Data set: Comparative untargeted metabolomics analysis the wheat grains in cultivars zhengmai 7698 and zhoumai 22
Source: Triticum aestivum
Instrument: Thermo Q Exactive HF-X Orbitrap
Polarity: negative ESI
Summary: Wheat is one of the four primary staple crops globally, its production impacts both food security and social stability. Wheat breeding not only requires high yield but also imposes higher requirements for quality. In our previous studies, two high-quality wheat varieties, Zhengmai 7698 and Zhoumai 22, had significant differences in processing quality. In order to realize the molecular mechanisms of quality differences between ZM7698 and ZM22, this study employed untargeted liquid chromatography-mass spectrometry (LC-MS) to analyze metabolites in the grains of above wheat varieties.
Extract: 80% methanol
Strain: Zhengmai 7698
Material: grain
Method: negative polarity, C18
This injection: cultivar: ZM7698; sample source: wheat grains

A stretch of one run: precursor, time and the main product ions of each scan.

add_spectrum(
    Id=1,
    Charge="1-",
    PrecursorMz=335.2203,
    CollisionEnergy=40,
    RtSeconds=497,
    peakList=[(79.9572, 4), (177.0200, 5), (194.0079, 4), (216.2420, 5), (226.9944, 5), (227.8257, 4), (228.9917, 9), (267.2361, 11), (274.9969, 6), (287.2014, 6), (294.9842, 10), (299.1570, 4), (301.0105, 4), (314.9905, 11), (335.2213, 100)]
)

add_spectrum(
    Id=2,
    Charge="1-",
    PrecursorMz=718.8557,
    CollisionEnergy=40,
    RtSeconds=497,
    peakList=[(65.0207, 14), (259.8661, 18), (282.6932, 17), (301.0064, 100), (400.0840, 19), (710.2016, 31)]
)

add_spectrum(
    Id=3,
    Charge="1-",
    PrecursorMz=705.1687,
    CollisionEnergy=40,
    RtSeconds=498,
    peakList=[(112.9849, 30), (136.1453, 14), (301.0030, 100), (568.5358, 15), (692.9212, 16)]
)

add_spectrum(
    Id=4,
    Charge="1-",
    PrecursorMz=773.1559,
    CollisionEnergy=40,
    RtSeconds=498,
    peakList=[(62.5734, 31), (92.5269, 11), (126.4229, 9), (300.9955, 100), (711.1160, 32)]
)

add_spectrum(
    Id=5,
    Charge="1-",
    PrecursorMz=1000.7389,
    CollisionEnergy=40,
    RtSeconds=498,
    peakList=[(74.0082, 9), (78.9586, 22), (110.9977, 10), (214.8832, 90), (214.9097, 55), (279.2328, 100), (286.1108, 12), (300.9810, 20), (478.2764, 12), (717.5342, 13), (1000.7411, 54)]
)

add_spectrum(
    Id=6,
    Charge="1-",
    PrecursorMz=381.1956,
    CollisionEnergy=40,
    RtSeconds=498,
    peakList=[(118.9660, 2), (146.9619, 5), (160.9770, 3), (174.9568, 4), (176.9604, 5), (244.9493, 2), (295.2307, 2), (297.2460, 3), (300.9806, 11), (313.2424, 2), (327.1270, 2), (329.1478, 4), (331.1656, 4), (333.1780, 2), (340.9879, 2), (347.1577, 4), (349.1743, 5), (351.1864, 16), (353.2054, 4), (360.9925, 2), (379.1856, 5), (381.1955, 100)]
)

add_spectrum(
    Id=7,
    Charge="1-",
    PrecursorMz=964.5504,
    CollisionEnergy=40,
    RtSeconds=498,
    peakList=[(78.7284, 8), (119.7868, 9), (215.4337, 100), (255.8366, 8), (301.0070, 19), (451.0092, 8)]
)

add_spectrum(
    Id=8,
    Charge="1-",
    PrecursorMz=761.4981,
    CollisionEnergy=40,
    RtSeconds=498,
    peakList=[(76.0388, 19), (152.9960, 25), (201.0261, 22), (216.1715, 92), (216.1935, 100), (216.2184, 29), (271.2326, 38), (279.2380, 72), (295.2303, 24), (300.9838, 86), (709.4321, 31)]
)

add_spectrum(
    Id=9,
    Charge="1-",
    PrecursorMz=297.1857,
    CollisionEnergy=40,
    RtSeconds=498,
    peakList=[(215.2576, 100), (251.2378, 54), (279.2332, 82), (295.2269, 44)]
)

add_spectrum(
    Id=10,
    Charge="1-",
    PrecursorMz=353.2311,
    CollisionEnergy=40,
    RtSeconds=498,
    peakList=[(68.9947, 5), (78.9585, 5), (96.9600, 24), (120.9623, 21), (136.9374, 5), (148.9565, 59), (163.8116, 5), (180.0444, 16), (192.9926, 4), (216.9444, 31), (264.9926, 9), (284.1084, 7), (284.9349, 8), (285.2098, 8), (285.2431, 100), (292.9870, 7), (300.9921, 44), (312.9949, 9), (332.9987, 16)]
)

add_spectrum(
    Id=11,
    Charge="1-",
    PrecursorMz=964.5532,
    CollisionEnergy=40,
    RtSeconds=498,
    peakList=[(192.9959, 10), (215.8120, 100), (215.8373, 34), (218.9546, 12), (301.0063, 21), (396.2448, 11), (532.7648, 13)]
)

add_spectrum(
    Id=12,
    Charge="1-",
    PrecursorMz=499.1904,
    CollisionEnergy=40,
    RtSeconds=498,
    peakList=[(70.0765, 14), (110.9757, 31), (112.9845, 63), (114.9885, 18), (130.9844, 52), (140.1449, 14), (158.9781, 84), (220.0741, 13), (226.9689, 50), (294.9545, 18), (295.2322, 33), (300.9909, 100), (356.4212, 12), (363.2205, 45), (434.7724, 14), (476.0235, 14)]
)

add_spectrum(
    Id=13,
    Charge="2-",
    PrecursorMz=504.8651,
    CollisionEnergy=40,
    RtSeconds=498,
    peakList=[(105.3003, 12), (107.7466, 13), (136.9322, 13), (146.9620, 13), (164.9265, 99), (174.9565, 31), (232.9174, 39), (239.5885, 17), (242.9461, 16), (279.2325, 63), (300.9052, 35), (300.9891, 100), (436.2525, 17), (581.8035, 15), (710.8018, 25)]
)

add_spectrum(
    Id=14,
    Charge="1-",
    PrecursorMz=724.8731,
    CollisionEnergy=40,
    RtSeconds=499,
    peakList=[(51.0523, 43), (75.0550, 49), (85.9628, 50), (96.8970, 54), (112.9860, 85), (128.0753, 55), (219.8296, 50), (300.9970, 100), (648.4317, 53)]
)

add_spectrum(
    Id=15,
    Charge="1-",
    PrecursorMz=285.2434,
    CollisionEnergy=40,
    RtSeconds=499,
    peakList=[(70.0588, 1), (78.9584, 2), (120.9611, 4), (130.9939, 1), (144.9756, 1), (148.9563, 9), (178.9932, 1), (215.2319, 10), (216.9458, 2), (216.9706, 1), (216.9917, 3), (239.2405, 2), (244.9874, 3), (264.9942, 5), (267.2380, 1), (268.9457, 1), (285.2435, 100)]
)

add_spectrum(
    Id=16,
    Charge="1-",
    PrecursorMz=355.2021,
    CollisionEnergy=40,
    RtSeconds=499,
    peakList=[(51.9412, 2), (59.9306, 2), (71.0587, 2), (135.1392, 2), (154.9923, 3), (174.9556, 3), (190.9892, 2), (218.9511, 2), (218.9834, 7), (226.9936, 5), (266.9869, 3), (297.2437, 37), (300.9850, 10), (314.9893, 8), (334.9907, 7), (355.2028, 100)]
)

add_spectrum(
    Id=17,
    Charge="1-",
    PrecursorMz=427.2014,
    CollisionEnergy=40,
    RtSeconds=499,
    peakList=[(86.9856, 3), (112.9847, 17), (154.9744, 6), (213.8521, 22), (213.8780, 6), (222.9610, 13), (290.9530, 7), (300.9883, 9), (329.1476, 3), (331.1633, 3), (349.1739, 3), (351.1855, 11), (353.2075, 4), (379.1851, 4), (381.1963, 100), (395.1815, 3), (425.1919, 4), (427.2030, 4)]
)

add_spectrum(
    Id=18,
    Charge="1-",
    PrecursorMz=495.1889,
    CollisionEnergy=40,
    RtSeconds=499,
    peakList=[(51.0049, 3), (86.9861, 6), (112.9847, 27), (118.9667, 5), (128.8535, 3), (146.9604, 23), (154.9749, 11), (174.9555, 34), (213.8542, 4), (222.9642, 14), (290.9491, 20), (299.9698, 4), (300.9614, 7), (301.0022, 24), (351.1890, 8), (353.1657, 4), (381.1963, 100), (427.2024, 18), (449.1915, 6)]
)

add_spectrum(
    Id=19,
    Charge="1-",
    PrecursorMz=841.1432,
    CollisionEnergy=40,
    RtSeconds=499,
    peakList=[(176.0841, 18), (246.1579, 18), (252.2865, 20), (300.9938, 100)]
)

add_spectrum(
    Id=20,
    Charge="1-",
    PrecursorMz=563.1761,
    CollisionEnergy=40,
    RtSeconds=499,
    peakList=[(83.8691, 10), (90.0094, 9), (93.9698, 9), (102.9130, 9), (112.9844, 71), (146.9510, 10), (146.9620, 44), (154.9753, 17), (174.9551, 93), (222.9626, 21), (231.0651, 10), (242.9458, 23), (290.9482, 58), (300.9983, 41), (322.3130, 10), (358.9396, 14), (381.1967, 100), (427.2081, 39), (442.9897, 11), (449.1908, 37), (471.5031, 9)]
)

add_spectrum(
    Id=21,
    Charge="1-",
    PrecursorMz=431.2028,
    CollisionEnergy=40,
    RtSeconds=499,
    peakList=[(56.0030, 6), (59.0807, 9), (88.9192, 7), (110.9747, 100), (112.9848, 48), (114.9885, 14), (130.9840, 31), (136.8500, 9), (151.0862, 7), (152.9974, 9), (158.9779, 71), (226.9653, 44), (282.9993, 19), (295.2314, 14), (300.9912, 71), (354.6750, 9), (363.2163, 51), (390.9872, 10), (411.0055, 11)]
)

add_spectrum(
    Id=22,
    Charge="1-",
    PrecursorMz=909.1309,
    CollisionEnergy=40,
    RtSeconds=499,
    peakList=[(129.0596, 20), (129.1337, 22), (141.1478, 20), (228.1408, 20), (300.9877, 100), (512.4139, 23), (859.5660, 22)]
)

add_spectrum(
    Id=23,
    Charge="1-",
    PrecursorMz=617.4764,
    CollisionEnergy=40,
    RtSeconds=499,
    peakList=[(58.0658, 3), (69.8852, 4), (91.0991, 3), (157.0102, 3), (174.8235, 3), (174.8455, 3), (297.2435, 100), (300.9818, 19), (317.2133, 5), (403.3617, 4), (617.4760, 47)]
)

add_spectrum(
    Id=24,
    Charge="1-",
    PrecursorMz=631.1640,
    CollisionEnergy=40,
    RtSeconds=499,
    peakList=[(146.9615, 36), (150.1828, 25), (156.8040, 25), (159.1683, 29), (174.9563, 50), (224.9732, 28), (300.9710, 100), (301.0124, 58), (381.2014, 48)]
)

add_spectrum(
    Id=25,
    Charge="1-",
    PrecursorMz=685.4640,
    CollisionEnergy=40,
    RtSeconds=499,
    peakList=[(65.0563, 25), (78.0198, 21), (150.0449, 26), (297.2470, 80), (301.0007, 100), (359.4044, 23), (365.2352, 42), (372.8361, 26)]
)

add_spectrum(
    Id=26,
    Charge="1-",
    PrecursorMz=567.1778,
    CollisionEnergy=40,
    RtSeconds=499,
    peakList=[(110.9758, 16), (112.9842, 87), (130.9833, 25), (158.9776, 65), (180.9728, 15), (226.9685, 48), (294.9598, 17), (295.2299, 18), (300.9895, 100), (389.0728, 13), (478.8192, 14), (499.3437, 16)]
)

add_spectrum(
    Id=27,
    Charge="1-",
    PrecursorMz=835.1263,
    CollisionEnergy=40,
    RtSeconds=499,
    peakList=[(78.9583, 65), (88.1142, 28), (101.9883, 35), (232.7840, 32), (255.2366, 41), (300.9685, 38), (301.0035, 100), (439.9102, 33)]
)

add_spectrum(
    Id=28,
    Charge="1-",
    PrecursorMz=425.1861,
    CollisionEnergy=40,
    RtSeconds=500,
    peakList=[(104.9539, 8), (108.8542, 6), (112.9853, 10), (130.9841, 7), (134.0846, 6), (174.9569, 13), (175.7903, 7), (288.9388, 14), (300.9926, 20), (357.2028, 7), (363.3686, 15), (379.1878, 7), (404.9995, 8), (425.1870, 100)]
)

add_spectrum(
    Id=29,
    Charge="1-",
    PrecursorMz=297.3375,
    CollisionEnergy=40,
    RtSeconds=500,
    peakList=[(214.2442, 62), (214.2705, 100), (251.2378, 64), (279.2341, 75), (295.2317, 44)]
)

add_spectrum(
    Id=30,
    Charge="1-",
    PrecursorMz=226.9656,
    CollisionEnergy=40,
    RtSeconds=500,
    peakList=[(70.9980, 3), (86.9934, 7), (92.9951, 5), (102.9876, 14), (114.9876, 19), (128.9969, 3), (130.9826, 90), (140.9960, 6), (142.9915, 12), (158.9777, 100), (162.9997, 9), (178.9941, 10), (181.0727, 5), (187.0025, 4), (199.0020, 3), (206.9869, 14), (210.9760, 8), (216.1639, 6), (216.1846, 10), (216.2056, 8), (217.8988, 3), (217.9346, 9)]
)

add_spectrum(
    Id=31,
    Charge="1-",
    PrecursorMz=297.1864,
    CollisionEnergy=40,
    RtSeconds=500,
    peakList=[(251.2418, 61), (279.2337, 100), (295.2321, 70)]
)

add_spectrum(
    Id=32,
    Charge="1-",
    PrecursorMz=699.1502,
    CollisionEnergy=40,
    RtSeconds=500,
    peakList=[(70.0103, 31), (159.1255, 26), (218.1055, 100), (218.1311, 83), (301.0008, 50), (349.9900, 28), (531.4001, 30), (560.6541, 33)]
)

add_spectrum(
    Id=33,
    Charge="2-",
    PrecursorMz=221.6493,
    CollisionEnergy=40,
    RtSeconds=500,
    peakList=[(50.4931, 9), (59.0132, 15), (100.1370, 11), (101.0236, 10), (116.6425, 10), (135.8900, 10), (153.0174, 11), (154.9917, 100), (173.0028, 16), (174.0067, 11), (180.9929, 15), (192.9915, 18), (196.9214, 10), (200.9989, 27), (206.0236, 17), (207.0299, 11), (218.0980, 22), (218.1297, 20), (225.3719, 10), (300.9844, 21)]
)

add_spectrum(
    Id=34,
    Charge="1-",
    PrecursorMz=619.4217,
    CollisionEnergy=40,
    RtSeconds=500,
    peakList=[(124.8859, 13), (160.8042, 15), (300.9805, 100), (301.0226, 27)]
)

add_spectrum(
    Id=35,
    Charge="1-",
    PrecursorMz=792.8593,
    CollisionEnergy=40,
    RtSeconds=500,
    peakList=[(125.9625, 12), (199.8002, 15), (271.0473, 13), (300.9958, 100), (492.7353, 14), (710.2914, 20)]
)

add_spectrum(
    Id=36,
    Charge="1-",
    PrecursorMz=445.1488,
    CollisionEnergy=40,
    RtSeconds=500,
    peakList=[(69.0343, 3), (96.9591, 27), (104.9529, 22), (110.9752, 6), (112.9855, 6), (162.9042, 3), (172.9427, 4), (177.0928, 8), (213.7488, 64), (240.9330, 14), (300.9905, 20), (308.9205, 5), (309.1370, 4), (309.1744, 100), (377.1671, 7), (424.9975, 4), (429.9121, 3), (439.2094, 4)]
)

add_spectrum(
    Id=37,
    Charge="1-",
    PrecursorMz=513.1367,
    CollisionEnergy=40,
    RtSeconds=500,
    peakList=[(96.9590, 19), (104.9527, 18), (110.9758, 5), (112.9856, 8), (158.9484, 5), (203.9189, 4), (240.9088, 4), (240.9336, 13), (248.9635, 4), (253.0953, 4), (277.2170, 20), (300.9852, 18), (304.1827, 3), (308.9200, 6), (309.1359, 5), (309.1743, 100), (367.4405, 4), (377.1597, 19)]
)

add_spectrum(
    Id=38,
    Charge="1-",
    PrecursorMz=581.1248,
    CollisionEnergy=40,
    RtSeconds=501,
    peakList=[(78.0755, 5), (88.1106, 5), (96.9596, 21), (104.9535, 24), (105.9089, 6), (112.9853, 13), (240.9310, 12), (269.2721, 5), (301.0064, 24), (308.9183, 8), (309.1741, 100), (348.7246, 7), (358.9956, 6), (377.1609, 35), (459.2139, 6)]
)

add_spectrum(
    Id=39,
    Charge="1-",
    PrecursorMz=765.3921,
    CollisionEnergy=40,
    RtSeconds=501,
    peakList=[(54.0774, 17), (55.9565, 17), (200.8984, 18), (273.8729, 21), (300.9761, 100), (301.0182, 29), (327.7712, 18), (710.6940, 39)]
)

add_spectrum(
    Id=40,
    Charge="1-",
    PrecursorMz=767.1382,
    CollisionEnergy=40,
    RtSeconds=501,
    peakList=[(71.0129, 18), (78.9589, 22), (249.9472, 17), (255.2366, 51), (277.2193, 31), (279.2340, 100), (300.9524, 21), (301.0103, 46)]
)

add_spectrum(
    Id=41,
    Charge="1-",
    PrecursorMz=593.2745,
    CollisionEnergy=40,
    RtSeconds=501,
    peakList=[(53.0250, 8), (72.0893, 7), (78.9585, 21), (93.1131, 8), (152.9947, 51), (174.9568, 13), (181.0964, 9), (232.7581, 9), (241.0139, 13), (277.2213, 25), (300.9712, 26), (301.0125, 13), (593.2740, 100)]
)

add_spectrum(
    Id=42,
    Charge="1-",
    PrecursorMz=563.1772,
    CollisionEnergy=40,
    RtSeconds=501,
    peakList=[(86.9859, 17), (112.9847, 100), (117.0123, 11), (140.8925, 12), (146.9622, 35), (154.9746, 30), (174.9551, 72), (222.9640, 29), (242.9475, 18), (290.9495, 72), (300.9759, 61), (301.0177, 23), (358.9404, 18), (381.1963, 90), (388.6979, 12), (427.2061, 16), (449.1913, 28), (492.4109, 13), (558.3109, 12)]
)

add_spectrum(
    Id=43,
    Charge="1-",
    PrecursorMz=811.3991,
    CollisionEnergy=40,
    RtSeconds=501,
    peakList=[(216.1550, 19), (216.1757, 93), (216.1976, 100), (266.2240, 21), (300.9643, 45), (301.0079, 96), (710.5143, 24)]
)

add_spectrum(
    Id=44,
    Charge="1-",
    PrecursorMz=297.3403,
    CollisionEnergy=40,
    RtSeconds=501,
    peakList=[(216.1837, 100), (251.2378, 49), (279.2333, 60), (295.2326, 31)]
)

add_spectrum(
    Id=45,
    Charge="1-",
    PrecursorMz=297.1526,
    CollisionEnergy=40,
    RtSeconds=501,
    peakList=[(215.1501, 100), (251.2410, 33), (279.2333, 44), (295.2313, 29)]
)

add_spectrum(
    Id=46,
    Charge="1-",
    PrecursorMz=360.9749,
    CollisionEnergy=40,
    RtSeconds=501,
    peakList=[(81.9382, 9), (89.0232, 96), (96.9596, 11), (112.9852, 19), (157.0110, 100), (215.0721, 11), (215.1081, 11), (215.1492, 41), (215.1834, 10), (290.9908, 12), (293.1818, 31), (320.9985, 19), (340.9903, 17)]
)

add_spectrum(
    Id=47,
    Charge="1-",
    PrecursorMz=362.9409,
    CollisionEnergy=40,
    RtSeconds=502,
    peakList=[(70.9985, 3), (86.9933, 4), (102.9885, 5), (114.9877, 16), (130.9826, 42), (158.9380, 3), (158.9778, 100), (171.1037, 7), (195.1409, 9), (214.9633, 21), (214.9890, 22), (215.0916, 5), (215.1485, 3), (226.9657, 36), (260.1889, 3), (262.9961, 3), (277.2179, 20), (295.2279, 95), (300.9926, 11), (302.9894, 6), (317.2158, 10), (322.9959, 5)]
)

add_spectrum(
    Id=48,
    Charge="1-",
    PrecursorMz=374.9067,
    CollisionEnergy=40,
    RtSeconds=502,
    peakList=[(81.0333, 27), (102.9555, 40), (122.0362, 25), (300.9905, 34), (331.3387, 20), (333.3166, 100)]
)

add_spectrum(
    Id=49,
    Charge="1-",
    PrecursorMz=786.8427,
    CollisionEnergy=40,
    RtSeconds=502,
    peakList=[(81.9558, 9), (198.8824, 9), (216.2673, 100), (300.9682, 15), (301.0021, 18), (632.3695, 10)]
)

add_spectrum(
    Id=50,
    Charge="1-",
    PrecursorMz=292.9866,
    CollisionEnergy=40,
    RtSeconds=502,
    peakList=[(52.0228, 7), (89.0232, 91), (96.9590, 100), (157.0110, 55), (205.0125, 7), (214.1371, 31), (214.1630, 72), (221.1562, 11), (233.0069, 9), (249.1542, 8), (252.9936, 18), (272.9997, 20), (292.9872, 14)]
)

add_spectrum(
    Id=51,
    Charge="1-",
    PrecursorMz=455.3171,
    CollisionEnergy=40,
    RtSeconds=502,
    peakList=[(112.9845, 60), (114.9901, 17), (180.9739, 7), (214.2067, 31), (214.2334, 55), (227.2044, 16), (248.9631, 11), (250.9668, 13), (290.9886, 6), (300.9889, 23), (309.1807, 8), (309.6722, 6), (411.3345, 22), (434.9963, 7), (455.3214, 100)]
)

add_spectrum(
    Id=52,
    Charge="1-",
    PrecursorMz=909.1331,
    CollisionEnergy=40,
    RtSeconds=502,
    peakList=[(141.1535, 11), (300.9951, 100), (412.0509, 11), (709.9388, 24)]
)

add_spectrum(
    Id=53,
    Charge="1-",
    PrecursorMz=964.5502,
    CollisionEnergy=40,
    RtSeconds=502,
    peakList=[(78.9979, 18), (89.8711, 18), (213.7660, 100), (284.2574, 20), (300.9768, 85), (330.6820, 20), (344.6636, 26)]
)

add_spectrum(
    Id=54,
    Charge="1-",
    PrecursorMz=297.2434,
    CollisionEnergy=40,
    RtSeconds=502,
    peakList=[(214.9464, 1), (214.9683, 3), (214.9920, 1), (216.1569, 1), (251.2413, 1), (279.2373, 1), (295.2318, 1), (297.2435, 100)]
)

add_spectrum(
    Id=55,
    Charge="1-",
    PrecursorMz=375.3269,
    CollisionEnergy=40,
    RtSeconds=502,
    peakList=[(81.0335, 2), (102.9556, 2), (122.0364, 1), (216.2299, 2), (238.9344, 1), (331.3380, 1), (333.3165, 7), (375.3271, 100)]
)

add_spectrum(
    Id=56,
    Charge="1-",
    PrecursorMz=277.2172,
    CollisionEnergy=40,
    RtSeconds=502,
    peakList=[(121.0295, 7), (140.9965, 2), (188.9977, 3), (190.9939, 2), (192.9904, 5), (213.0006, 2), (216.9913, 2), (227.1270, 2), (228.9922, 6), (256.9863, 5), (277.2172, 100)]
)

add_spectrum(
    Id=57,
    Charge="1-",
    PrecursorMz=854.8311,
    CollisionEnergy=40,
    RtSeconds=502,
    peakList=[(215.9229, 100), (221.9485, 9), (300.9809, 32), (306.9347, 10), (316.0982, 10)]
)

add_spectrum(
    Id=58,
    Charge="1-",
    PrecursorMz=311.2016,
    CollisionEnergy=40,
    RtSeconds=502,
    peakList=[(96.9590, 4), (98.9547, 11), (98.9630, 2), (118.9651, 7), (146.9601, 50), (149.0961, 9), (170.0038, 4), (174.9552, 100), (183.0113, 80), (197.0279, 2), (242.9427, 8), (300.9970, 4)]
)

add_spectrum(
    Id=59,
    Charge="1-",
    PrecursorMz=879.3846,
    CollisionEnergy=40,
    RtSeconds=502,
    peakList=[(115.0558, 18), (118.1309, 18), (300.9811, 100), (362.9145, 21), (368.7564, 19), (610.2183, 20), (743.2745, 20)]
)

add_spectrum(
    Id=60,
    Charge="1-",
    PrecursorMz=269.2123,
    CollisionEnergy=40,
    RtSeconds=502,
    peakList=[(59.0129, 7), (72.9839, 5), (104.9836, 7), (116.9958, 8), (132.9797, 17), (164.9976, 9), (182.9884, 6), (197.1925, 9), (200.9986, 6), (209.0029, 8), (216.7480, 10), (216.7876, 16), (228.9926, 32), (240.9912, 7), (248.9984, 27), (251.2042, 6), (269.2125, 100)]
)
